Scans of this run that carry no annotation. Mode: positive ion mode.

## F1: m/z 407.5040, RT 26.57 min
360.3882:100%

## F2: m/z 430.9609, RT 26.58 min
227.0157:21%;294.9423:23%;362.9613:100%;363.9688:5%;412.0964:9%;413.1900:4%

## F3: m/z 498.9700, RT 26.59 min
227.0346:10%;295.0887:7%;341.3179:4%;362.9928:69%;430.9194:100%;431.8773:6%;481.4159:49%;482.3938:13%

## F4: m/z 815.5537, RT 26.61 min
177.1072:34%;265.2565:37%;267.2312:19%;269.2751:18%;309.2553:51%;313.2909:74%;353.3840:60%;357.2220:100%;358.2153:25%;397.2436:41%;441.2067:29%;463.5132:13%;485.3198:28%;503.4958:19%;543.4921:20%;547.5496:24%;551.5816:25%;573.7594:13%;577.2651:38%;591.4457:87%;595.5480:16%;639.5355:19%;683.5670:20%;727.6448:57%;771.5146:77%;772.7008:15%;795.5042:29%;797.7404:16%

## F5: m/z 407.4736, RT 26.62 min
360.3899:100%;361.4417:27%

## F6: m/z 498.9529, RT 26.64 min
227.0010:10%;295.0837:8%;362.9564:68%;430.9444:100%;431.9997:7%;481.3437:49%;482.4348:12%

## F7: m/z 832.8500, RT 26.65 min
309.2128:4%;357.2739:7%;591.3537:5%;676.7713:6%;813.7222:7%;815.5803:100%;816.5799:37%;830.7502:17%

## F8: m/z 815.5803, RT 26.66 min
177.0886:31%;221.2411:42%;265.2248:84%;267.1288:18%;309.2779:84%;311.3723:23%;313.3111:87%;314.2958:24%;353.2047:68%;357.3083:96%;397.2211:44%;400.8353:17%;441.2363:45%;485.2774:33%;529.4011:24%;547.3399:22%;551.5196:26%;591.4835:100%;592.4257:38%;595.4509:18%;683.6102:24%;727.5953:96%;728.7546:30%;771.5648:81%;772.6657:20%;795.5809:38%;797.5790:41%;813.6854:16%

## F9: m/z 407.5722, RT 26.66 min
360.3752:100%;361.4334:22%

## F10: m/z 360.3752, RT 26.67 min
320.2765:36%;333.2839:14%;343.1806:100%

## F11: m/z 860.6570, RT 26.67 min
230.1059:30%;631.6468:100%;632.7349:39%;841.0300:8%;841.6982:28%;842.6448:17%;843.6518:18%;844.6656:6%;858.8564:4%

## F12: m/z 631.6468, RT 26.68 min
135.0267:11%;161.1902:6%;191.2411:13%;193.0995:4%;335.4164:100%;353.2988:31%;475.7606:6%;521.8517:4%;539.4575:13%;540.7845:12%;557.6517:26%;558.6962:9%;575.5084:11%;598.9412:11%;611.6044:5%

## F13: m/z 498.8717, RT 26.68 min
227.1023:9%;295.0083:7%;362.9438:66%;430.9908:100%;431.9674:6%;479.5132:4%;481.3299:40%;482.3364:11%

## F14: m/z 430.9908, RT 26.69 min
227.0898:16%;294.8898:18%;362.9960:100%

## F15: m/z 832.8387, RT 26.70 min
309.1340:4%;357.2959:5%;591.4208:4%;676.8865:6%;813.0369:5%;813.6779:7%;815.5955:100%;816.6469:38%;830.7199:19%

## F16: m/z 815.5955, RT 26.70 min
177.2298:34%;221.1670:38%;223.2508:14%;265.1216:37%;269.2617:20%;309.2318:70%;311.3242:30%;313.3379:90%;353.2156:52%;357.4027:98%;358.4064:21%;397.3159:48%;441.4324:37%;485.3707:40%;529.2989:22%;551.6732:19%;573.3087:22%;591.4797:100%;592.2788:17%;595.5639:15%;683.6052:15%;727.5352:64%;728.5454:22%;771.4234:69%;772.5256:28%;795.5242:58%;796.6838:32%;797.6268:26%

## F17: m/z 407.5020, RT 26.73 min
360.4100:100%;361.3947:25%

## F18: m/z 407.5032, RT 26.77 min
360.4003:100%;361.4088:22%

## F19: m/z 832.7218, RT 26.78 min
247.2180:5%;265.1808:5%;309.3095:5%;357.3468:6%;385.3939:9%;553.1674:4%;591.4098:5%;603.6266:10%;676.7670:16%;795.5005:8%;812.7613:7%;813.6591:18%;814.9557:17%;815.6370:100%;816.5568:41%;830.7399:36%

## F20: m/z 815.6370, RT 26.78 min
177.0900:26%;221.2088:49%;265.2780:48%;309.2301:46%;313.1960:67%;314.2127:12%;353.3234:35%;357.4309:76%;397.3621:30%;399.3594:20%;441.4110:48%;485.5244:22%;503.5584:15%;507.4680:13%;529.3675:25%;543.3886:11%;551.3773:18%;573.4249:13%;591.4528:100%;592.4067:16%;665.3789:14%;727.4706:40%;771.4545:46%;772.6060:15%;795.5350:77%;796.6914:20%;797.4492:21%;813.7757:20%

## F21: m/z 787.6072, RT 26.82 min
177.2147:55%;221.1814:41%;265.2682:54%;267.3369:14%;285.3016:63%;309.3014:45%;329.2072:100%;330.2744:14%;353.2991:48%;397.2653:48%;441.4164:25%;479.5647:18%;485.4783:25%;503.4623:18%;523.4843:15%;549.2870:16%;567.4853:21%;573.2455:14%;591.3867:92%;592.4280:30%;593.2929:24%;611.5090:14%;655.6033:29%;699.6180:48%;700.6548:21%;743.6035:63%;744.6851:22%;769.5900:22%

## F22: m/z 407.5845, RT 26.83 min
360.4075:100%;361.4448:24%

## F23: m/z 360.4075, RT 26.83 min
119.1779:28%;222.3500:7%;343.2521:100%

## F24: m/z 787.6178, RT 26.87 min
161.1779:13%;177.1615:39%;219.2178:20%;221.2343:47%;223.1024:16%;265.2703:59%;285.2549:78%;309.3335:58%;329.2552:92%;353.2931:55%;373.1431:15%;397.3815:43%;441.3515:32%;479.3610:18%;485.3386:26%;503.5197:19%;529.4191:15%;547.5512:15%;549.3764:20%;567.5106:24%;591.4639:100%;592.4814:18%;655.3975:29%;699.5236:54%;725.4670:15%;743.5332:51%;744.7569:19%;769.5793:14%

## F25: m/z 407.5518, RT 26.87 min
360.3744:100%;361.3578:27%

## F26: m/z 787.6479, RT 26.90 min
161.2074:12%;177.1758:51%;221.1867:38%;223.2204:16%;265.2056:46%;267.2180:12%;309.3002:61%;329.2627:98%;353.3138:60%;354.2360:11%;397.3849:39%;441.3715:42%;479.5403:20%;485.3830:19%;505.2571:12%;523.4508:21%;529.2864:20%;567.5516:25%;591.4809:100%;592.4600:19%;593.4846:10%;611.5167:16%;655.5060:16%;681.1913:18%;699.5220:56%;700.3173:18%;743.5593:52%;744.7452:12%

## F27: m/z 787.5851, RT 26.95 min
175.0916:11%;177.1727:37%;221.2518:34%;255.2590:13%;265.2167:51%;267.2950:10%;285.2916:64%;286.3588:10%;309.2271:55%;329.2012:65%;353.2939:40%;397.3548:32%;441.3913:20%;485.5089:16%;503.4893:16%;523.4825:13%;529.4266:12%;567.4922:10%;573.3751:12%;591.3657:100%;592.3995:20%;655.5403:26%;681.3095:10%;699.5985:44%;700.6514:14%;743.6002:64%;744.5829:14%;769.5451:17%

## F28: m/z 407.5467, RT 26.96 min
360.3980:100%;361.4483:23%

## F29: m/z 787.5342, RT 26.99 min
204.9859:7%;219.1594:8%;221.2677:31%;265.2602:40%;309.3031:52%;329.2103:100%;353.3105:34%;397.3616:36%;435.4941:9%;441.3138:32%;442.2988:14%;479.4752:13%;485.4306:16%;503.3778:9%;505.3094:8%;523.4819:13%;529.3790:11%;547.4443:10%;573.4774:16%;591.4918:78%;592.4295:12%;611.4891:15%;655.6965:16%;681.5510:11%;699.6507:40%;743.6044:43%;744.6317:21%;769.5450:21%

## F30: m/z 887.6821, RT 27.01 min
221.1870:40%;265.1783:56%;297.2876:18%;309.2943:71%;341.3693:72%;353.3510:70%;385.2672:95%;386.2368:21%;397.1920:54%;441.3036:63%;485.4199:30%;517.2729:20%;529.3528:32%;535.6161:24%;573.4128:18%;579.6285:27%;617.3650:19%;635.4553:100%;636.5652:18%;755.7095:25%;781.8535:17%;799.6207:58%;800.7348:29%;843.6082:96%;844.7497:33%;867.8784:25%;868.7811:19%;869.5964:38%

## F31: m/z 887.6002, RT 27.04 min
221.1825:47%;265.2685:82%;297.2342:21%;309.2969:68%;341.3931:70%;353.3381:45%;385.3386:89%;386.3423:41%;397.2328:42%;441.2918:57%;485.3737:34%;535.7333:19%;547.4981:21%;579.6251:28%;605.3517:20%;623.5405:18%;635.4781:100%;636.5141:38%;693.2559:17%;711.6057:27%;755.6304:19%;781.3204:17%;799.7250:64%;800.7974:21%;843.6363:90%;844.6390:30%;867.8665:27%;869.8295:24%

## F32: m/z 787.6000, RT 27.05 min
177.1722:58%;221.0978:28%;223.2655:11%;255.3099:21%;265.1777:46%;285.3298:50%;286.3249:11%;309.3311:61%;329.3077:85%;330.2828:12%;353.3519:39%;373.0770:15%;397.3169:31%;441.3743:28%;485.3509:18%;523.4744:13%;529.4177:23%;567.5707:23%;591.4937:100%;592.5566:22%;611.5635:12%;655.6302:16%;681.3188:30%;699.5413:61%;700.5320:16%;743.5352:54%;744.5749:17%;769.5185:20%

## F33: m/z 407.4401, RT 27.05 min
361.4430:100%;389.1472:5%;405.7580:5%

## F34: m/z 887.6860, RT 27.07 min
177.1613:13%;221.1211:44%;265.1913:40%;297.3506:16%;309.2425:44%;353.3668:41%;385.3318:100%;386.3544:13%;397.2980:50%;441.2458:38%;485.3971:35%;529.2781:20%;535.3901:18%;579.5422:16%;591.5366:12%;617.4204:17%;623.6208:16%;635.5364:86%;636.4574:14%;693.5499:15%;711.5297:14%;737.4843:13%;755.5684:20%;781.3825:13%;799.5875:40%;800.5427:17%;843.7901:43%;844.6931:18%

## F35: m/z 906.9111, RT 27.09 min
353.3143:4%;385.3314:5%;635.4356:4%;887.6287:100%;888.6942:48%;889.6870:15%

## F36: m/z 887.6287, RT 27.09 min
221.2138:38%;265.2708:44%;297.3375:14%;309.2489:69%;341.3464:74%;353.3302:52%;385.3168:91%;397.4156:43%;429.2740:17%;441.4307:38%;485.3774:26%;529.2408:35%;547.4153:13%;573.4435:15%;579.4865:15%;617.5789:17%;623.6703:14%;635.4716:100%;636.5859:13%;667.6201:15%;693.5695:11%;755.6273:22%;781.4186:11%;799.5892:62%;800.6816:16%;843.5944:59%;844.7336:13%;869.9228:17%

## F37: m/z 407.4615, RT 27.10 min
123.0444:6%;174.8850:6%;211.2674:5%;229.1862:8%;239.2689:28%;250.2996:11%;265.3350:6%;266.2791:6%;271.0664:39%;271.7185:13%;273.2141:19%;274.9312:8%;289.1887:5%;338.2724:10%;339.3155:6%;341.1876:25%;347.1113:8%;348.1034:8%;352.4007:7%;363.3429:46%;371.3549:14%;376.2605:6%;377.2920:14%;389.3180:58%;391.4028:40%;396.8413:21%;398.7504:31%;405.4565:100%

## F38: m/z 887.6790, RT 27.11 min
205.1804:10%;265.2100:41%;309.2488:42%;337.3380:9%;341.3502:73%;353.3075:38%;355.3094:10%;385.2928:81%;397.3763:40%;441.4161:38%;485.4654:26%;529.3273:27%;573.4116:15%;579.7606:11%;617.4590:17%;623.5521:18%;635.4865:100%;636.5029:23%;649.5037:10%;667.6653:16%;693.6553:16%;711.6234:11%;799.5489:62%;800.4684:18%;843.6838:61%;844.7788:18%;869.3392:17%;885.7952:13%

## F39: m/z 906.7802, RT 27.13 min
309.2609:4%;341.4009:5%;385.2631:5%;635.4056:4%;887.6282:100%;888.6107:47%;889.6879:15%

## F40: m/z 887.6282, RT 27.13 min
221.2385:25%;223.2298:12%;265.3125:51%;309.3582:39%;311.2903:9%;341.3644:71%;353.1920:36%;385.2437:100%;397.3522:32%;429.2255:11%;441.3771:29%;485.4919:25%;529.2663:24%;530.3089:9%;535.5267:13%;573.4002:11%;579.5270:21%;605.1805:13%;623.6907:12%;635.4407:83%;636.4523:15%;648.9561:9%;667.4954:18%;755.7756:12%;799.6378:41%;800.7334:19%;843.6120:56%;844.6782:22%

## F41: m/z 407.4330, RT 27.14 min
361.4343:100%

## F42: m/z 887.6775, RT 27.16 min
219.2409:13%;265.1789:48%;267.2996:17%;309.2889:57%;311.3443:12%;341.3124:84%;353.2847:31%;385.3005:100%;386.2828:15%;397.2458:53%;429.3514:13%;441.2444:25%;485.3226:27%;529.4478:28%;535.5475:13%;547.3005:19%;561.5192:11%;573.3666:28%;579.6085:24%;635.4697:89%;667.3690:18%;693.1765:15%;755.7331:21%;781.7525:18%;799.6852:67%;800.6760:19%;843.6775:51%;844.6748:30%

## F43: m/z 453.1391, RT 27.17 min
133.0994:5%;177.1338:5%;199.2355:5%;221.2340:16%;229.8371:8%;243.2084:7%;273.8987:5%;318.3844:100%;326.9441:25%;341.3154:5%;355.7463:5%;385.2314:5%;415.2476:5%;444.5332:63%

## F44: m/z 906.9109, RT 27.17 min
309.2872:5%;341.3154:5%;385.2950:6%;887.6221:100%;888.6714:48%;889.6293:14%

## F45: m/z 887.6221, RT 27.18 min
219.0729:13%;221.2024:39%;265.3130:44%;267.2623:11%;297.2764:9%;309.2306:56%;341.2338:84%;353.2683:50%;385.2803:79%;397.1962:26%;441.3596:29%;485.5004:34%;529.4869:21%;535.6081:11%;547.3936:11%;573.5634:21%;579.4357:11%;623.6240:22%;624.5926:9%;635.4522:100%;649.3656:13%;667.7654:11%;755.7288:13%;781.4288:10%;799.7068:65%;800.8157:15%;843.5347:58%;844.5848:13%

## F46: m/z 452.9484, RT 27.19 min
177.1689:4%;199.2305:4%;221.2195:10%;229.7651:7%;243.2224:6%;265.2991:8%;318.2914:100%;326.8534:24%;341.2632:6%;355.8268:7%;385.2262:5%;415.3767:6%;444.3401:62%

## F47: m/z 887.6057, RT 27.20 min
221.1336:26%;265.1965:66%;309.2306:56%;341.3806:84%;353.3568:36%;355.3879:11%;385.3340:100%;386.3051:16%;397.3593:39%;441.3651:39%;485.3141:19%;529.2831:32%;535.5745:14%;547.4680:13%;573.4700:11%;617.4853:12%;623.5968:20%;635.4823:99%;636.5021:16%;667.5109:24%;693.5043:18%;711.4761:28%;755.5448:21%;756.7081:11%;781.3987:18%;799.6050:38%;843.7465:41%;844.6784:13%

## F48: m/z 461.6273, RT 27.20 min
380.3422:42%;381.3886:11%;452.8813:100%

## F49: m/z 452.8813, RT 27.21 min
199.1455:4%;229.7856:10%;243.1904:8%;265.2224:10%;273.9547:5%;318.3867:100%;319.3836:5%;326.9230:23%;341.2247:7%;355.9968:7%;415.3999:5%;432.3595:4%;444.5335:61%

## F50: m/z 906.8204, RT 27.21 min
265.2501:4%;309.3809:4%;385.3124:5%;635.3328:5%;887.6463:100%;888.6551:47%;889.6609:16%

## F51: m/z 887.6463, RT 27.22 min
221.1790:23%;265.1849:42%;309.2111:34%;311.2873:11%;341.3270:69%;342.3871:10%;353.2025:46%;385.3051:100%;386.4065:14%;397.3673:39%;441.4510:20%;485.4094:24%;529.4611:11%;535.6411:12%;547.3917:9%;579.6702:17%;605.3110:10%;617.5119:8%;623.5126:8%;635.4221:77%;636.4672:10%;667.7452:15%;755.5314:13%;781.5778:8%;799.5784:47%;800.5648:18%;843.5782:41%;844.6423:17%

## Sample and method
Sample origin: Halalkaliarchaeum desulfuricum
Instrument: LTQ XL
Preparation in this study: Freeze-dried biomass extracted by modified Bligh-Dyer, redissolved in hexane:isopropanol:water, analysed by normal-phase HPLC-ion trap MS (LTQ XL).
Material: archaeal biomass lipid extract
Setting: hypersaline lake isolate
Dataset: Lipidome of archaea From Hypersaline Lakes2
